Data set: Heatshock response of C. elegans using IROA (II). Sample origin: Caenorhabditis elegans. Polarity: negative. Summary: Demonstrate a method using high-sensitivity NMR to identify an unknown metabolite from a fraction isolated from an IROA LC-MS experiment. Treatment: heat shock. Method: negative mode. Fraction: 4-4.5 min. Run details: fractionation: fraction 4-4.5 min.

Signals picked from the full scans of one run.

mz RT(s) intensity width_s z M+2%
398.9818 100 2.7e5 5 - -
115.0206 100 2.6e5 5 - -
266.0177 100 2.6e5 5 - -
203.0134 100 2.3e5 5 - -
229.9714 100 2.3e5 5 - -
242.9782 100 2.2e5 5 - -
189.9564 100 2.1e5 7 - -
361.9244 100 2.0e5 5 - -
346.9671 100 1.9e5 5 - -
135.0295 100 1.7e5 5 - -
150.9987 100 1.7e5 5 - -
99.9262 100 1.6e5 7 - -
208.9528 100 1.5e5 6 - -
190.0514 100 1.3e5 5 - -
180.9169 100 1.3e5 5 - -
196.9565 100 1.3e5 6 - -
112.9989 100 1.2e5 16 - -
392.9653 100 1.2e5 5 - -
208.9730 100 1.2e5 5 - -
234.9542 100 1.1e5 6 - -
223.9173 100 1.1e5 10 - -
229.9516 100 1.1e5 6 - -
377.8965 100 1.0e5 5 - -
276.9696 100 1.0e5 5 - -
173.0005 100 9.6e4 5 - -
239.9119 100 8.5e4 5 - -
236.9562 100 8.2e4 5 - -
191.9587 100 8.0e4 5 - -
283.9283 100 7.9e4 6 - -
228.9759 100 7.4e4 5 - -
429.9115 100 7.3e4 5 - -
114.0243 100 7.3e4 5 - -
270.9531 100 7.3e4 5 - -
460.9527 100 7.2e4 5 - -
196.9429 100 7.0e4 5 - -
192.9444 100 6.1e4 5 - -
290.9118 100 6.0e4 5 - -
226.8850 100 4.7e4 5 - -
256.9358 101 3.5e5 8 - -
292.9857 101 3.1e5 8 - -
301.9331 101 2.1e5 8 - -
324.9229 101 1.9e5 8 - -
260.0878 101 1.6e5 6 - -
268.1146 101 1.5e5 5 - -
302.9414 101 1.2e5 7 - -
207.9467 101 1.2e5 7 - -
348.9390 101 1.2e5 7 - -
360.9730 101 1.0e5 8 - -
170.9572 101 8.2e4 5 - -
369.9205 101 8.1e4 8 - -
466.9691 101 6.6e4 5 - -
205.9512 101 6.1e4 7 - -
261.0911 101 6.1e4 5 - -
298.9355 101 5.5e4 5 - -
426.0207 101 5.2e4 44 - -
145.9299 101 4.8e4 94 - -
254.9406 101 4.7e4 94 - -
210.9497 101 3.9e4 6 - -
191.1072 101 3.8e4 24 - -
258.9358 101 3.7e4 5 - -
225.9143 101 3.6e4 8 - -
392.9103 101 3.5e4 7 - -
227.1281 101 2.9e4 12 - -
354.9559 103 3.0e5 8 - -
422.9430 103 9.9e4 8 - -
142.0505 103 7.5e4 18 - -
386.8933 103 5.4e4 7 - -
148.0706 103 4.3e4 11 - -
343.9213 103 4.3e4 6 - -
172.0978 103 3.4e4 39 - -
144.0475 103 2.8e4 12 - -
100.9054 104 6.9e4 11 - -
331.0707 104 6.1e4 5 - -
262.9097 104 5.7e4 24 - -
259.9085 104 5.2e4 38 - -
142.8961 104 4.2e4 6 - -
84.0092 104 2.4e4 9 - -
134.8748 105 2.7e5 7 - -
178.8644 105 2.1e5 8 - -
195.1350 105 2.0e5 5 - -
192.9281 105 2.0e5 74 - -
188.1115 105 1.5e5 5 - -
194.1315 105 1.2e5 5 - -
184.8572 105 7.0e4 7 - -
118.9323 105 3.8e4 69 - -
165.0776 106 4.4e5 7 - -
187.1082 106 3.5e5 6 - -
166.0839 106 1.4e5 5 - -
211.0830 106 1.2e5 5 - -
172.8295 106 1.2e5 28 - -
112.9816 106 9.7e4 7 - -
147.0294 106 8.0e4 7 - -
123.9015 106 7.8e4 26 - -
255.0953 106 7.7e4 5 - -
201.0543 106 7.5e4 6 - -
179.0110 106 7.0e4 5 - -
161.9251 106 6.4e4 55 - -
171.9406 106 6.3e4 75 - -
89.9916 106 5.0e4 109 - -
154.9461 106 3.4e4 45 - -
322.9123 106 3.3e4 24 - -
115.0332 107 2.0e5 6 - -
144.9230 107 1.5e5 74 - -
173.9256 107 1.3e5 66 - -
112.0234 107 7.2e4 6 - -
241.8913 107 7.1e4 72 - -
187.0719 107 5.9e4 5 - -
162.9025 107 5.9e4 5 - -
208.9163 107 5.7e4 94 - -
229.8733 107 4.1e4 69 - -
231.8939 107 3.1e4 98 - -
141.0301 107 2.3e4 8 - -
111.0200 109 3.4e5 6 - -
144.9913 109 9.3e4 7 - -
249.9184 109 3.7e4 15 - -
136.9832 109 3.1e4 60 - -
213.1125 109 2.9e4 45 - -
225.8965 110 4.6e5 72 - -
138.0602 110 3.8e5 5 - -
178.9772 110 3.8e5 73 - -
135.0502 110 3.7e5 5 - -
179.9357 110 2.9e5 75 - -
303.9124 110 1.7e5 75 - -
226.9267 110 1.7e5 74 - -
112.9991 110 1.6e5 15 - -
246.8854 110 1.4e5 74 - -
275.9175 110 1.3e5 74 - -
187.8730 110 1.1e5 25 - -
231.9448 110 1.1e5 5 - -
248.9085 110 9.3e4 74 - -
375.8420 110 9.2e4 88 - -
345.9004 110 9.0e4 73 - -
191.9456 110 8.8e4 74 - -
156.8943 110 7.5e4 74 - -
125.8728 110 7.3e4 25 - -
136.0535 110 7.0e4 5 - -
130.9652 110 6.8e4 117 - -
160.8921 110 6.6e4 74 - -
254.9257 110 5.5e4 48 - -
261.8499 110 5.4e4 41 - -
177.0914 110 5.3e4 162 - -
226.9175 110 5.1e4 71 - -
237.9293 110 4.9e4 47 - -
209.9345 110 4.8e4 71 - -
157.8624 110 4.5e4 21 - -
309.8781 110 4.3e4 45 - -
248.8990 110 4.1e4 71 - -
322.8855 110 3.9e4 9 - -
127.8698 110 3.8e4 20 - -
427.0239 110 3.6e4 27 - -
294.8842 110 3.5e4 15 - -
437.8121 110 2.3e4 18 - -
148.9424 110 2.3e4 9 - -
151.0450 111 2.3e5 5 - -
154.0551 111 2.2e5 5 - -
230.9550 111 1.8e5 74 - -
206.9720 111 1.6e5 73 - -
371.8996 111 1.6e5 73 - -
233.9299 111 1.6e5 75 - -
227.8936 111 1.5e5 72 - -
146.0454 111 8.5e4 8 - -
352.8523 111 6.9e4 73 - -
233.1538 111 6.5e4 167 - -
260.9148 111 6.4e4 73 - -
297.8996 111 5.5e4 71 - -
343.9048 111 4.6e4 72 - -
305.9164 111 4.3e4 71 - -
275.8786 111 4.1e4 71 - -
439.8868 111 4.0e4 43 - -
257.9126 111 3.7e4 69 - -
223.9011 111 3.6e4 20 - -
201.8944 111 3.6e4 68 - -
190.8874 111 3.5e4 19 - -
184.8892 111 3.5e4 27 - -
266.9091 111 3.4e4 47 - -
152.9581 111 3.4e4 34 - -
185.9154 111 3.3e4 13 - -
174.0402 112 1.2e5 5 - -
148.0433 112 1.0e5 5 - -
153.0600 112 9.6e4 5 - -
150.9824 112 8.6e4 49 - -
107.9317 112 6.3e4 114 - -
216.0304 112 5.2e4 5 - -
161.8934 112 5.1e4 72 - -
145.9413 112 5.0e4 113 - -
314.8728 112 2.9e4 67 - -
123.0277 113 5.3e5 6 1 -
127.0413 113 4.6e5 5 - -
190.0115 113 4.5e5 5 - -
196.0316 113 3.5e5 5 - -
195.0282 113 1.3e5 5 - -
126.0378 113 1.1e5 3 - -
158.8926 113 4.4e4 71 - -
92.9293 113 4.1e4 58 - -
163.9409 114 1.2e5 113 - -
116.9207 114 4.3e4 54 - -
188.8870 114 4.1e4 69 - -
128.9592 114 3.5e4 14 - -
171.9027 114 3.1e4 19 - -
125.9417 114 3.0e4 40 - -
308.9125 114 2.7e4 12 - -
162.8929 116 1.0e5 73 - -
137.9417 116 6.8e4 106 - -
275.9052 116 4.2e4 69 - -
125.8986 116 2.6e4 13 - -
103.0040 116 2.2e4 8 - -
198.9357 117 4.6e5 106 - -
197.9017 117 3.3e5 72 - -
217.8647 117 2.3e5 25 - -
307.8549 117 2.2e5 75 - -
205.9354 117 1.4e5 74 - -
154.9324 117 1.2e5 117 - -
189.8696 117 9.2e4 25 - -
205.8390 117 7.5e4 15 - -
147.9386 117 7.0e4 113 - -
111.0088 117 5.2e4 80 - -
420.8399 117 4.3e4 69 - -
164.8949 117 4.0e4 71 - -
219.8618 117 3.9e4 21 - -
228.7978 117 3.6e4 12 - -
265.8499 117 2.9e4 11 - -
126.9789 118 5.5e5 75 - -
123.9460 118 1.8e5 160 - -
199.8980 118 1.6e5 73 - -
365.8827 118 1.4e5 74 - -
226.8005 118 1.3e5 29 - -
182.8588 118 9.1e4 19 - -
215.0667 118 7.4e4 5 - -
174.9335 118 7.3e4 45 - -
197.9396 118 5.9e4 76 - -
433.8701 118 5.2e4 71 - -
157.0864 118 4.8e4 162 - -
213.9030 118 3.7e4 69 - -
302.8945 118 3.6e4 71 - -
328.9028 118 3.5e4 69 - -
326.8526 118 3.4e4 16 - -
130.8747 118 3.0e4 21 - -
277.9132 118 2.9e4 6 - -
115.0035 119 3.9e5 6 - -
138.9064 119 1.5e5 73 - -
87.9255 119 1.2e5 156 - -
112.9818 119 9.8e4 28 - -
188.8932 119 9.7e4 21 - -
190.8903 119 6.1e4 19 - -
192.8894 119 3.9e4 48 - -
196.8843 119 3.8e4 44 - -
140.9857 119 3.5e4 35 - -
290.8527 119 3.4e4 66 - -
172.0977 119 2.9e4 17 - -
179.0708 119 2.7e4 18 - -
288.9512 119 2.7e4 27 - -
498.8474 119 2.6e4 43 - -
150.0394 120 6.3e5 6 - -
215.0166 120 4.2e5 6 - -
236.9984 120 2.8e5 6 - -
230.9814 120 2.6e5 5 - -
220.0333 120 2.6e5 6 - -
169.0113 120 2.2e5 6 1 -
242.0151 120 1.8e5 6 - -
235.9982 120 1.4e5 5 - -
239.9022 120 1.4e5 74 - -
133.0502 120 1.3e5 11 - -
298.9686 120 1.3e5 5 - -
216.0200 120 1.3e5 5 - -
98.9073 120 1.3e5 22 - -
219.0299 120 1.2e5 6 - -
144.9036 120 1.2e5 20 - -
245.9458 120 1.1e5 5 - -
156.9749 120 1.1e5 114 - -
130.0223 120 1.0e5 8 - -
238.0018 120 8.4e4 5 - -
241.0119 120 8.2e4 5 - -
132.0290 120 7.6e4 7 - -
100.9054 120 7.0e4 19 - -
250.9623 120 5.9e4 5 - -
110.9431 120 4.9e4 72 - -
142.8962 120 4.0e4 17 - -
152.9581 120 3.9e4 9 - -
131.0266 120 3.0e4 9 - -
152.9250 120 2.6e4 17 - -
233.9095 120 2.5e4 14 - -
156.9779 120 2.5e4 26 - -
129.0190 121 4.3e5 8 - -
134.0357 121 1.8e5 8 - -
133.0323 121 1.1e5 8 - -
174.8285 121 5.4e4 25 - -
148.8995 121 4.2e4 19 - -
164.8886 121 3.3e4 34 - -
505.7995 121 3.1e4 36 - -
226.9034 121 2.8e4 21 - -
269.9052 121 2.7e4 9 - -
84.0092 121 2.6e4 21 - -
168.8357 123 2.0e5 18 - -
182.0331 123 7.8e4 5 - -
289.9357 123 6.6e4 38 - -
268.8674 123 5.6e4 71 - -
370.8821 123 3.9e4 7 - -
187.8882 123 3.8e4 72 - -
134.9141 123 3.6e4 71 - -
328.8930 123 2.8e4 18 - -
181.0265 124 4.6e5 6 - -
285.9075 124 1.1e5 73 - -
189.0161 124 8.0e4 5 - -
174.9491 124 7.3e4 38 - -
249.0136 124 6.3e4 6 - -
158.0818 124 4.6e4 26 - -
163.0395 124 2.9e4 40 - -
106.9439 124 2.5e4 11 - -
181.9313 125 3.1e5 75 - -
102.0292 125 2.2e4 5 - -
270.7997 125 2.2e4 14 - -
118.9428 125 2.2e4 8 - -
172.9365 126 4.6e5 105 - -
174.0402 126 2.1e5 6 - -
175.0434 126 8.2e4 5 - -
179.0570 126 6.4e4 5 - -
316.8956 126 5.1e4 72 - -
310.8562 126 4.0e4 69 - -
353.8948 126 2.9e4 24 - -
329.8372 126 2.5e4 25 - -
450.8430 126 2.3e4 14 - -
180.0603 127 8.5e4 5 - -
305.8596 127 3.3e4 43 - -
102.0293 127 3.2e4 17 - -
139.0032 127 3.0e4 24 - -
190.9367 127 2.8e4 24 - -
434.8706 127 2.4e4 25 - -
112.9990 129 1.4e5 11 - -
414.0418 130 5.1e5 6 - -
354.0815 130 4.5e5 5 - -
424.0755 130 4.1e5 5 - -
415.0454 130 3.1e5 5 1 14
129.9754 130 2.7e5 74 - -
353.0781 130 2.5e5 5 - -
423.0721 130 2.4e5 5 - -
351.0714 130 1.4e5 6 - -
482.0290 130 1.3e5 5 - -
352.0748 130 1.3e5 5 - -
476.0119 130 1.1e5 5 - -
350.0682 130 1.1e5 6 - -
483.0328 130 9.2e4 5 - -
492.0624 130 8.4e4 5 - -
445.9784 130 8.0e4 5 - -
477.0153 130 7.5e4 6 - -
422.0686 130 7.2e4 5 - -
486.0459 130 7.1e4 5 - -
485.0416 130 5.9e4 5 - -
543.9992 130 5.0e4 5 - -
194.8918 130 3.6e4 15 - -
119.9466 130 3.4e4 47 - -
274.9711 130 3.3e4 18 - -
436.0541 130 3.1e4 35 - -
141.0553 130 2.7e4 22 - -
205.9314 130 2.5e4 7 - -
202.9176 131 4.6e4 73 - -
162.0191 131 3.5e4 19 - -
308.9124 131 2.9e4 22 - -
291.8825 132 1.3e5 75 - -
260.0609 132 8.7e4 6 - -
105.0379 132 4.2e4 27 - -
265.0777 132 4.0e4 6 - -
264.0746 132 2.2e4 5 - -
143.0553 133 4.4e5 5 - -
142.0520 133 1.6e5 5 - -
205.0223 133 1.2e5 5 - -
112.9817 133 1.1e5 38 - -
174.9479 133 9.5e4 78 - -
112.9400 133 2.4e4 8 - -
362.9399 133 2.3e4 12 - -
257.0423 134 5.0e4 5 - -
244.9468 134 4.8e4 71 - -
90.9943 134 3.5e4 13 - -
322.9124 134 3.4e4 15 - -
326.8526 134 3.2e4 12 - -
452.9211 134 3.0e4 41 - -
163.0243 134 2.3e4 9 - -
339.8829 136 7.8e4 73 - -
78.9590 136 5.5e4 47 - -
271.9007 136 4.6e4 72 - -
172.9400 136 4.3e4 149 - -
259.0061 136 4.1e4 28 - -
324.9073 136 4.0e4 69 - -
475.8581 136 3.2e4 45 - -
222.9608 136 2.9e4 25 - -
191.0191 137 5.6e5 30 1 -
170.9407 137 1.1e5 102 - -
359.8698 137 9.3e4 73 - -
118.9264 137 8.6e4 12 - -
208.9344 137 7.3e4 140 - -
294.9521 137 5.8e4 72 - -
156.0298 137 5.6e4 6 - -
247.9228 137 5.5e4 71 - -
108.9886 137 4.6e4 114 - -
140.0349 137 2.7e4 29 - -
550.8627 137 2.4e4 13 - -
74.0238 138 1.3e5 8 - -
347.0386 138 1.2e5 8 - -
348.0421 138 9.1e4 7 - -
349.0453 138 6.8e4 6 - -
407.8707 138 6.1e4 51 - -
